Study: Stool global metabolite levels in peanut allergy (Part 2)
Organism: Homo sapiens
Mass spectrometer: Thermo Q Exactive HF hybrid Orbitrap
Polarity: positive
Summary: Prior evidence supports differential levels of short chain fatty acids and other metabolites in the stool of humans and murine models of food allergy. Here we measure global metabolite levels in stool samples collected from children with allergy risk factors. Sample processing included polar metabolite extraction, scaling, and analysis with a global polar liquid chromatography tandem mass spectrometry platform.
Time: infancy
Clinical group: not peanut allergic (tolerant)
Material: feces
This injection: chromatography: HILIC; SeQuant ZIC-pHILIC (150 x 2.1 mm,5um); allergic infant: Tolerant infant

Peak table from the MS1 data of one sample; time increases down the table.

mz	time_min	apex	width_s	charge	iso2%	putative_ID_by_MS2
513.3004	3.61	9.0e5	14	1	-
212.1494	3.70	9.0e5	19	-	-
271.0600	3.77	2.7e7	17	1	1
174.1127	3.77	2.0e6	20	1	-	C8H16NO3+
229.1548	3.77	1.3e6	22	-	-
281.1819	3.77	6.8e5	19	-	-
114.0917	3.79	8.3e6	16	1	-
195.1229	3.79	2.0e6	19	-	-
217.1548	3.79	9.3e5	19	1	-
173.1287	3.82	1.3e6	21	-	-
145.0975	3.82	6.6e5	16	-	-
212.0952	3.88	3.4e6	19	1	3
285.0753	3.88	1.4e6	15	1	-
323.1595	3.88	1.0e6	33	-	-
391.2085	3.88	7.1e5	73	1	-
194.0813	3.88	6.5e5	14	-	-
255.0650	3.90	8.3e7	17	1	1
556.2980	3.90	3.0e6	89	1	5	C25H42N5O9+
265.1180	3.93	5.0e6	17	1	-	Phenylacetylglutamine, C13H16N2O4 [M+H]+
100.0590	3.98	1.3e6	5	-	-
104.0710	3.98	9.9e5	28	-	-
196.0970	4.00	8.6e5	18	-	-
323.1609	4.00	7.8e5	42	1	-
100.0940	4.03	3.6e6	6	-	-
100.0578	4.03	2.5e6	6	-	-
425.1899	4.03	8.6e5	75	1	-
557.2986	4.05	8.7e5	48	-	-
100.1120	4.05	6.6e5	19	-	-
100.0949	4.08	2.5e6	7	-	-
101.0731	4.08	1.5e6	11	-	-
427.3267	4.08	8.3e5	14	-	-
100.1130	4.10	7.5e5	13	-	-
391.2055	4.10	7.1e5	73	-	-
100.0761	4.15	8.0e8	22	1	-
199.1440	4.15	1.8e8	15	1	-
141.1024	4.18	1.9e6	21	-	-
101.0732	4.18	1.8e6	10	-	-
151.0967	4.18	1.2e6	14	-	-
168.1234	4.18	9.8e5	24	-	-
557.3030	4.18	7.7e5	12	-	-
